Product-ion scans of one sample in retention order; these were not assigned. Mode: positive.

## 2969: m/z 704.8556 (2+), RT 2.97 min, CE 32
704.8576 100
200.1394 12
696.3506 9
110.0714 6
431.2742 5
228.1342 4
824.4491 4
183.1129 4
568.3383 4
155.1182 3
591.2916 3
696.8323 3
1181.5817 3
660.3345 3
129.1023 3
939.4811 2
141.1022 2
695.8692 2
211.1075 2
226.0831 2
1067.5166 2
101.0710 2
243.1086 2
687.8291 2
195.0880 1
218.1491 1
132.0765 1
653.3262 1
244.0918 1
660.8256 1
585.2712 1
358.1364 1
591.7912 1
249.1001 1
825.4465 1
652.8191 1

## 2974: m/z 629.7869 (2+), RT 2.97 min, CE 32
629.7878 100
129.1023 21
445.2407 11
157.0975 10
186.1238 8
185.0923 8
101.0710 6
621.2742 6
428.1784 6
620.7876 5
946.4192 5
261.1575 5
532.2753 4
370.2103 4
703.3314 4
814.3479 4
1161.5118 4
295.1426 4
204.1339 3
831.3955 3
216.0988 3
348.1852 3
167.0824 3
244.0935 2
313.1495 2
331.1261 2
105.0658 2
797.3259 2
139.0868 2
181.0607 2
187.1080 2
1074.4880 2
446.2390 2
224.1036 2
1162.4855 1
556.2393 1

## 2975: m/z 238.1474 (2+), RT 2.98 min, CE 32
224.0645 100
86.0965 86
129.1030 46
74.0603 32
84.0806 29
208.0684 24
225.0443 22
84.0440 22
230.1493 22
344.1922 15
374.2413 13
241.0390 12
188.0457 9
56.0498 9
207.9835 9
206.0576 8
107.0511 8
189.9689 8
132.1031 8
345.1873 7
223.0616 7
100.5563 7

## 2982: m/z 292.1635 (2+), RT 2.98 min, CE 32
84.0445 100
110.0726 86
84.0806 60
72.0807 54
159.0760 52
182.0808 46
136.0749 44
129.1014 44
70.0288 39
102.0549 38
156.0761 34
83.0603 34
161.9596 31
247.1082 29
334.6379 28
246.1196 28
274.0925 27
284.1735 27
145.9663 25
132.9582 25
90.9480 23
86.0961 23
88.0390 21
135.0398 20
106.8470 20
64.7863 20
105.9346 20
100.4777 20
76.9560 19
107.9501 19
121.0289 18
65.4728 18
57.7993 18
179.4675 17
69.1363 17
58.8307 17

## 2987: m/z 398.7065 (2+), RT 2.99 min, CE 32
110.0715 100
398.7075 76
84.0447 13
381.1827 10
659.3447 8
531.2851 8
155.0923 8
129.1016 7
84.0809 6
111.0736 5
70.0651 5
147.0778 5
86.0965 5
83.0605 5
101.0709 4
106.0497 4
249.0986 4
390.1945 4
138.0664 4
130.0512 4
347.9374 3
93.0443 3
255.1122 3

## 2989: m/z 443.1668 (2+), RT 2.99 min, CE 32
443.1669 100
376.6478 34
434.1625 18
385.6561 16
377.1480 15
226.1023 14
84.0810 9
283.6160 9
350.1359 9
434.6617 8
141.0663 8
102.0552 7
159.0761 7
425.6492 6
226.6010 6
367.6377 6
284.1137 6
368.1385 5
386.1550 5
292.6212 5
129.1028 5
321.1138 5
84.0441 5
359.1310 4
425.1556 4
170.5676 4
124.0386 3
339.1331 3
187.0698 3
274.6084 3
359.6242 3
321.6122 3
125.0716 2
298.6006 2
350.6319 2
228.0823 2

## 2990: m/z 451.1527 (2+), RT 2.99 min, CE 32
451.1546 100
84.0811 55
159.0762 46
141.0659 45
442.1484 42
129.1023 38
384.6354 34
84.0446 31
102.0546 28
187.0710 27
442.6454 21
393.6391 20
124.0401 16
262.1390 13
199.1092 13
433.6408 12
436.0937 12
399.6414 12
291.6032 11
428.6570 11
282.5985 11
375.6277 11
72.0809 10
272.0707 10
294.0546 10
340.6172 10
347.1215 9
358.1171 9
419.6467 9
385.1388 9
433.1505 9
358.6111 9
96.0449 9
312.0666 9
112.0766 8
311.0828 8

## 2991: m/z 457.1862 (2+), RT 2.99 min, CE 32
72.0809 100
110.0713 26
457.1807 20
215.1038 18
814.2911 14
699.2808 12
187.1091 11
253.0935 10
169.0975 8
399.1628 8
815.2924 6
159.0770 6
628.2242 6
553.1956 5
700.2692 5
187.0733 5
129.1036 4
367.1257 3
130.0505 3
84.0810 3

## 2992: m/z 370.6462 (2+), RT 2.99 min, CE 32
110.0715 100
84.0445 87
195.0768 21
86.0966 19
213.0878 19
241.0819 18
249.0977 18
243.1086 16
101.0710 16
483.1881 14
129.1026 13
353.1178 13
102.0558 11
221.1040 11
344.1240 10
84.0811 9
167.0816 9
266.1254 8
354.1401 8
314.1653 8
129.0666 8
155.0923 8
465.1743 7
225.0978 7
70.0653 7
87.0551 7
372.1497 7
296.6479 5
242.0951 5
212.1004 5
240.0981 5
378.1451 5
130.0506 5
129.1379 5
267.1075 5
106.0499 5

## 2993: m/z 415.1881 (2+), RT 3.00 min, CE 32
129.1023 100
159.0765 42
84.0808 37
141.0659 34
240.1344 31
72.0808 31
415.1859 30
187.0710 29
84.0444 28
262.1394 25
373.1717 23
406.6739 23
337.1497 20
102.0551 20
134.0445 18
101.0711 16
406.1823 14
226.1187 13
239.1498 12
412.1815 11
355.1624 10
284.0866 10
124.0392 10
372.1881 9
390.2018 9
644.2870 8
88.0392 8
227.0621 8
222.1257 7
397.6712 6
324.0821 6
643.3002 6
407.1776 5
394.1716 5
181.0600 5
96.0441 5

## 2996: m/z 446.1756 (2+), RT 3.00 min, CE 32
446.1746 100
869.3616 27
324.1642 15
435.2352 12
110.0714 12
436.1643 11
568.2732 10
736.3199 10
84.0445 9
388.6603 8
870.3577 8
436.6747 7
379.6520 7
84.0808 7
427.1642 7
409.1551 6
129.1025 6
410.1272 5
437.1733 5
159.0769 5
325.1503 5
754.3320 4
102.0554 4
419.1387 4
279.1456 4
409.6493 4
419.6336 4
88.0386 4
141.0650 4
427.6645 4
625.2617 3
379.1378 3
156.0266 3
401.1312 3
418.1582 3
307.1327 3

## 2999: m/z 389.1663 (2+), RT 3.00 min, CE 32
84.0445 100
110.0715 64
389.1659 62
129.1023 43
84.0808 41
181.0610 26
106.0498 22
88.0394 20
104.0529 19
56.0498 18
195.0869 14
60.0445 14
101.0711 13
436.5368 12
227.0667 11
436.8701 10
72.0809 10
167.0917 10
74.0603 10
340.6408 9
189.0883 8
161.0916 8
221.1014 7
430.5305 7
199.0700 7
116.0703 7
102.0549 7
384.1648 7
139.0498 6
437.2070 6
490.2581 6
393.5168 6
226.1189 6
61.0107 5
136.0400 5
178.0610 5

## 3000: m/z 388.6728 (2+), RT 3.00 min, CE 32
84.0445 100
110.0715 60
129.1024 45
84.0809 41
181.0611 29
436.5319 26
106.0500 22
104.0529 21
88.0395 19
56.0497 17
436.8617 15
60.0448 13
195.0875 13
199.0715 12
227.0667 11
101.0711 11
74.0601 9
167.0925 9
340.6422 8
430.5272 8
161.0918 8
490.2607 8
72.0806 8
376.1814 7
102.0547 7
226.1197 7
430.8555 7
129.0657 7
139.0499 7
70.0286 6
116.0702 6
221.1032 6
393.5174 6
189.0852 6
136.0391 5
437.1997 5

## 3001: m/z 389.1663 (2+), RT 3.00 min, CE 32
84.0445 100
389.1659 69
110.0716 59
129.1024 44
84.0809 40
181.0607 25
104.0528 20
106.0499 19
56.0497 18
88.0396 18
436.5339 16
74.0600 14
195.0869 14
60.0447 13
436.8672 12
227.0655 11
161.0914 11
340.6407 9
72.0808 9
101.0709 9
199.0714 9
189.0869 9
430.5343 8
167.0924 8
102.0551 7
490.2591 7
116.0705 6
139.0498 6
226.1185 6
430.8638 6
221.1036 6
384.1678 6
589.3214 6
61.0108 5
393.5160 5
393.8553 5

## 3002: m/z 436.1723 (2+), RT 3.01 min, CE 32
159.0764 100
141.0658 83
187.0717 64
102.0553 55
110.0717 54
84.0812 52
129.1025 47
427.1739 35
84.0445 33
124.0392 30
160.0785 29
684.2964 27
72.0808 25
418.1563 24
426.6827 23
409.1583 20
378.1693 20
134.0455 19
262.1403 19
324.1651 18
551.2582 17
409.7125 17
427.6773 17
325.1625 16
240.1367 15
239.1517 15
418.6657 15
848.3894 15
342.6471 14
156.0281 14
188.0766 14
400.6491 13
568.2756 12
569.2728 12
279.1442 12
269.9519 12

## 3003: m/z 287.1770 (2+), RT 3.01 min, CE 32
287.1787 100
230.6350 62
129.1024 31
106.0500 30
84.0446 28
86.0963 26
70.0656 12
221.6308 11
231.1361 10
84.0813 10
278.1716 10
60.0450 9
355.1633 9
226.1187 8
175.1198 8
278.6678 6
248.6486 6
154.0625 6
115.0861 6
102.0553 6
112.0877 5
209.0931 5
468.2457 5
181.0655 4
166.1137 4
191.6166 4
222.6576 4
222.1238 4
110.0711 4
193.6308 3
192.1071 3
360.2237 3
72.0806 3
98.3580 3

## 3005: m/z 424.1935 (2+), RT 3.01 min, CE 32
159.0764 100
141.0661 69
187.0719 65
129.1022 65
102.0547 32
72.0806 32
262.1400 30
661.3241 26
84.0444 24
240.1349 22
239.1502 20
546.2885 20
84.0811 19
124.0394 18
373.1728 18
134.0449 13
101.0706 13
272.1243 13
96.0447 11
257.1602 9
390.1988 9
424.1879 9
372.1904 8
302.0972 6
142.0496 6
173.0572 6
337.1495 6
227.0605 6
415.1744 6
88.0383 6
298.1116 6
839.8728 5
68.2755 5
222.1191 5
159.1026 4
159.0500 4

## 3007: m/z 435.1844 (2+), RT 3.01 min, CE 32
435.1827 100
159.0767 24
141.0659 21
187.0695 15
129.1020 12
102.0547 11
84.0804 9
683.2830 8
84.0439 7
550.2494 6
124.0393 6
324.1634 6
568.2661 6
134.0439 5
279.1423 4
426.6704 4
96.0446 4
72.0804 4
240.1330 4
684.2935 3
377.6704 3
325.1534 3
187.0384 3
151.0821 3
99.7802 3
362.5830 3
209.0528 2
156.0247 2
110.0696 2
80.8051 2
258.1522 2
67.5485 2

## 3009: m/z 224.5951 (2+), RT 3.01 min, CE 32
227.0414 100
208.0331 22
228.0224 17
207.0326 15
229.0054 12
209.0258 11
210.0102 8
211.0012 3

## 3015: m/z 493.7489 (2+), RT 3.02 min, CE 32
493.7492 100
110.0714 70
195.0855 21
129.1023 14
84.0809 11
84.0446 9
290.1613 8
484.7424 7
102.0551 7
308.1725 6
216.1343 6
432.2225 5
485.2412 5
167.0922 5
441.2256 4
377.1941 4
74.0600 4
207.0969 4
138.0662 3
395.2061 3
106.0499 3
101.0711 3
634.3337 3
432.7179 3
317.6697 3
412.2318 3
849.4309 3
111.0751 3
83.0602 2
390.7019 2
189.0872 2
143.1186 2
129.0694 2

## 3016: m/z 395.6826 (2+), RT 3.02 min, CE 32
129.1023 100
72.0808 48
84.0445 43
373.1730 38
355.1601 36
337.1510 35
262.1404 32
240.1333 30
84.0809 28
227.0658 19
372.1867 18
390.2001 18
102.0549 18
239.1494 18
181.0608 17
101.0710 17
134.0448 16
110.0712 14
88.0395 12
383.1571 10
199.0723 9
226.1188 8
136.0759 8
356.1611 7
222.1242 7
157.0970 6
546.2844 6
284.0874 5
129.0682 5
374.1729 5
319.1394 4
140.0678 4
245.1152 4
130.1056 4
83.0602 4
338.1507 4

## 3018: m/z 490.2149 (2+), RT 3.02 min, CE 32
159.0765 100
187.0715 66
141.0660 65
72.0809 46
102.0551 37
84.0446 31
129.1025 29
739.3245 28
340.1501 28
468.2100 26
451.1840 26
124.0397 19
388.1783 19
370.1684 17
318.1434 17
397.1827 15
96.0448 15
179.1184 14
84.0808 14
101.0711 13
226.1200 12
463.1951 12
145.0605 11
522.2389 11
70.0288 10
793.3586 10
173.0561 9
272.1251 9
624.2907 9
481.2054 9
454.1905 8
262.1385 8
162.0915 8
355.1624 8
740.3238 8
661.3037 7

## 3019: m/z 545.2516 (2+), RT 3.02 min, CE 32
536.7415 100
536.2479 70
110.0717 66
537.2397 32
545.2541 30
155.0808 30
101.0710 29
84.0443 28
129.1018 26
84.0808 22
182.0929 21
311.1328 21
154.0970 20
276.1564 19
200.1036 15
172.1071 15
183.0772 14
195.0858 12
167.0921 12
462.7231 12
633.2957 12
136.0769 10
266.1623 9
528.2325 9
241.0839 9
470.2380 8
527.7403 8
83.0609 8
358.1509 7
129.0661 7
762.3355 7
439.1955 7
463.2234 6
310.1535 6
440.1773 5
615.2731 5

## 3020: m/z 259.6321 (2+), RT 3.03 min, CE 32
304.1618 100
187.1080 85
227.9384 43
130.0502 37
88.0398 37
85.0284 36
183.9122 35
147.0768 34
84.0450 30
70.0651 27
286.1512 26
72.0809 25
84.0805 24
125.0707 23
213.9232 21
175.1167 20
127.0860 20
86.0965 19
152.0709 19
287.1367 19
164.8989 18
102.0546 18
403.2278 17
148.0606 17
112.0865 14
202.9147 13
127.0509 13
242.1152 13
142.0869 10
231.0735 10
239.1496 9
157.1058 9
336.1598 9
218.8688 8
207.1095 8
195.0748 8

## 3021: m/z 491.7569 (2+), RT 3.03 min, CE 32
491.7590 100
129.1025 59
110.0715 51
84.0808 30
483.2460 28
87.0555 26
132.0772 25
86.0965 22
266.1244 16
84.0443 14
249.0976 12
426.2141 12
246.1447 12
426.7078 12
229.1178 12
226.0791 11
212.0945 11
380.1685 10
483.7427 10
243.1077 10
435.2147 10
474.7350 10
248.1142 9
155.0930 9
740.3968 9
370.7079 8
101.0708 8
115.0507 8
258.1082 8
474.2426 7
362.1527 7
369.1917 7
147.0771 6
209.0558 6
609.2797 6
130.0497 6

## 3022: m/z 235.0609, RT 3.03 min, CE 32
235.0603 100
120.0809 12
161.0462 7
220.9794 6
102.0542 6
110.0967 6
202.9697 5
217.0511 4
72.0809 4
191.1531 4
207.0566 4
204.9867 4
189.0461 3

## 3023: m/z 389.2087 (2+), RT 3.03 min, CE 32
84.0442 100
110.0713 86
129.1019 66
84.0810 65
380.1631 50
340.6388 44
181.0622 33
72.0809 32
102.0552 29
74.0596 28
380.6603 25
56.0498 24
101.0710 24
195.0815 23
189.0871 23
70.0650 23
88.0388 23
116.0702 22
490.2608 22
436.5367 22
589.3253 21
70.0282 20
113.0711 19
259.0814 18
161.0917 17
485.0687 17
392.1208 17
87.0553 16
128.9185 15
129.7607 15
101.6894 13
64.1003 12

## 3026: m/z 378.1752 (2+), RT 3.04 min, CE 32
70.0653 100
116.0707 56
113.0714 28
110.0712 26
84.0450 24
129.1029 18
501.2385 16
84.0811 16
141.0664 16
348.1408 14
86.0966 14
98.0235 13
321.1351 13
87.0555 12
255.1106 12
302.8107 10
369.6607 10
581.2100 9
312.6202 9
88.0395 9
386.2119 8
96.0442 8
348.6524 8
196.0626 7
112.0865 7
99.0560 7
136.5959 7
227.1086 6
745.9200 6
340.1395 6
71.0691 5
54.0395 5
94.5210 5
114.0542 5

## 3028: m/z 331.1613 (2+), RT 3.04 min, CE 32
143.1181 100
86.0965 66
129.1022 35
84.0445 33
491.2454 31
102.0552 24
183.1133 22
72.0808 17
171.1126 15
130.0495 14
258.1078 13
216.1337 13
84.0806 12
345.1779 10
241.0833 10
322.1790 9
367.2094 9
171.1489 8
492.2449 7
144.1206 7
147.0772 7
496.2556 7
397.1812 7
70.0650 6
112.0869 5
313.1714 5
199.1438 5
468.2549 5
148.0606 5
276.1186 5
115.0865 4
286.1438 4
211.1055 4
433.2047 4
321.6819 4
143.0919 3

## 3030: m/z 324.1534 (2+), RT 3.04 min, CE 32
187.1078 100
433.2041 60
72.0808 29
88.0393 21
127.0867 18
142.0862 16
84.0444 16
102.0550 16
70.0652 14
112.0870 11
130.0499 11
148.0606 11
415.1940 10
434.2065 10
215.1032 8
157.1084 8
259.0927 8
241.1309 8
188.1105 7
169.0973 7
416.1827 6
152.0706 6
239.1501 6
304.1623 6
286.1508 6
170.0806 6
241.0810 5
371.2028 5
397.1812 5
287.1353 4
140.0814 4
306.6342 4
532.2731 4
115.0866 4
70.0288 4
55.0546 3

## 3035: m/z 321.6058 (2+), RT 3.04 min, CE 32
321.6053 100
70.0652 87
299.0943 53
116.0708 47
84.0445 44
102.0549 39
313.0923 39
206.0630 34
228.5737 34
234.5737 34
141.0663 30
159.0761 30
113.0710 18
72.0808 16
257.5776 16
130.0503 14
456.1412 14
304.0897 13
299.5989 12
284.0921 12
187.0719 11
377.1158 11
313.5941 11
88.0392 10
96.0447 10
352.1282 10
124.0397 10
112.0869 9
293.0937 9
255.6016 9
86.0964 8
394.1295 8
129.1029 8
183.0593 7
581.2267 7
205.5696 7

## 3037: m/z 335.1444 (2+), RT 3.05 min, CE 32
647.3000 100
335.1445 60
532.2733 47
187.1077 47
648.3013 28
72.0809 16
416.1768 15
239.1498 15
70.0652 15
241.1313 14
112.0871 13
533.2776 12
215.1030 11
115.0867 11
287.1342 9
403.2314 8
259.0926 8
371.2026 8
518.2557 7
84.0443 6
127.0862 5
274.1883 5
269.1250 5
354.1761 5
256.1771 4
102.0550 4
241.0807 4
142.0860 4
433.2019 4
71.9173 4
185.1032 3
188.1109 3
113.0715 3
169.0986 3
140.0830 3

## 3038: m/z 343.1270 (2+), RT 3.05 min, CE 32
343.1267 100
214.0844 93
205.0789 75
334.1216 50
269.6002 50
278.6055 34
223.0894 29
325.1161 28
334.6186 21
255.6030 19
185.1033 18
367.1288 18
84.0445 17
184.0680 17
409.1511 16
102.0551 15
70.0652 15
253.0487 15
165.5764 15
214.5855 14
205.5786 14
325.6128 13
270.1002 13
72.0808 12
112.0869 12
156.5710 12
193.0733 12
239.1500 12
285.6123 11
241.0837 10
197.0936 9
315.0506 9
271.0602 8
279.1078 8
235.0388 7
261.0862 7

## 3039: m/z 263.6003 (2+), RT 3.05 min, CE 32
241.0896 100
246.1349 30
263.6009 29
84.0443 25
200.1274 23
218.1388 20
102.0554 19
190.5666 16
241.5912 15
228.1227 12
176.5693 11
255.0881 11
199.5717 11
85.0284 8
72.0809 7
86.0964 6
186.1125 6
292.1004 6
132.1026 6
168.5680 6
232.0847 6
182.1190 6
130.0505 5
185.5747 5
85.0476 5
309.1245 5
184.6084 5
120.0865 4
101.0725 4
232.5747 4
207.6100 4
202.0635 4
315.1530 4
429.1116 4
72.1423 4
132.0322 3

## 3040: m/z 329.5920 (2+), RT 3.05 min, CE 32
102.0549 100
84.0450 100
86.0966 95
87.0556 70
311.1320 67
130.0507 50
141.0652 48
307.0817 38
265.1270 38
110.0710 37
159.0764 37
72.0814 36
98.9845 36
129.1018 31
389.1877 25
293.1208 25
84.0813 25
380.1545 23
86.1854 22
302.7452 22

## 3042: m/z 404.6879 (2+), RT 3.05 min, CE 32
110.0713 100
127.0616 86
285.1355 51
110.0350 39
257.1385 35
275.1916 21
72.0813 18
96.0451 18
363.1589 17
120.0821 17
259.1040 16
162.0766 14
128.0466 14
212.1186 12
647.2986 12
84.0448 11
240.1526 11
274.1859 10
144.0659 10
239.1527 10
433.2121 9
133.0508 9
386.1890 9
129.1022 9
138.0670 8
126.0547 8
532.2661 8
84.0814 7
175.1173 7
267.1336 7
115.0865 7
112.0878 6
286.1385 6
87.3338 6
357.1595 6
378.1665 6

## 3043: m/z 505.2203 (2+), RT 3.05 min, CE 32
159.0767 100
187.0719 87
129.1024 82
141.0655 77
110.0717 70
463.1985 66
72.0805 59
84.0447 40
102.0553 39
478.2034 35
84.0810 33
496.2174 27
403.1790 27
101.0710 25
463.7023 20
487.2143 19
534.2343 17
805.3657 17
240.1360 17
124.0387 17
457.1907 15
412.1792 15
478.7070 14
483.2420 13
243.0986 13
247.0723 13
272.1208 13
226.1214 13
262.1396 13
340.1519 12
483.7397 12
355.1644 12
96.0445 12
498.2311 11
86.0961 10
80.5042 10

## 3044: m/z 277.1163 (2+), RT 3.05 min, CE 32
259.0917 100
84.0444 97
241.0820 75
130.0499 60
148.0606 40
102.0551 24
195.0764 13
213.0877 13
244.0924 6
223.0711 6
124.9905 5
248.9920 4
85.0283 4
205.0031 4
231.1398 4
133.0613 4
218.8684 4
143.0016 4
230.6198 3
235.1702 3
129.0656 3

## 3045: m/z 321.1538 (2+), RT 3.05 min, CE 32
70.0652 100
116.0706 57
299.0961 23
113.0709 21
141.0653 15
313.0926 14
581.2259 12
102.0548 12
234.5750 12
255.6004 11
84.0442 11
386.2136 10
206.0612 10
228.5744 10
159.0769 10
352.1252 9
467.1723 9
88.0394 9
112.0875 9
527.2174 8
264.1149 8
255.1100 7
282.6074 7
196.0614 7
526.2365 7
72.0812 7
395.1629 6
456.1388 6
510.1959 6
509.1964 6
284.0919 6
110.0716 6
304.0870 6
114.0552 6
511.2210 6
96.0442 6

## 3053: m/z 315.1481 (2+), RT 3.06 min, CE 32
187.1080 100
415.1941 60
72.0809 38
84.0446 30
102.0550 27
70.0652 25
127.0867 23
397.1824 23
88.0394 22
157.1088 21
112.0872 19
130.0500 19
141.1027 16
169.0971 15
152.0705 13
142.0859 13
286.1530 11
416.1945 10
239.1513 9
297.6309 9
241.0818 8
140.0823 8
398.1779 7
188.1119 7
215.1026 7
170.0788 6
241.1313 6
387.1966 6
259.0933 6
353.1938 6
115.0869 5
371.2050 5
433.2057 5
148.0607 5
98.0599 5
55.0547 5

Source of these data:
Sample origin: Homo sapiens
Mass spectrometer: Thermo Q Exactive HF-X Orbitrap
Study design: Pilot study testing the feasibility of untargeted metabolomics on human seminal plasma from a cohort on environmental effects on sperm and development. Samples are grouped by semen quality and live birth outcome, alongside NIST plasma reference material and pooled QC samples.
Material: seminal plasma
Clinical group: normal semen quality
Birth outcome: Not-live birth
Sample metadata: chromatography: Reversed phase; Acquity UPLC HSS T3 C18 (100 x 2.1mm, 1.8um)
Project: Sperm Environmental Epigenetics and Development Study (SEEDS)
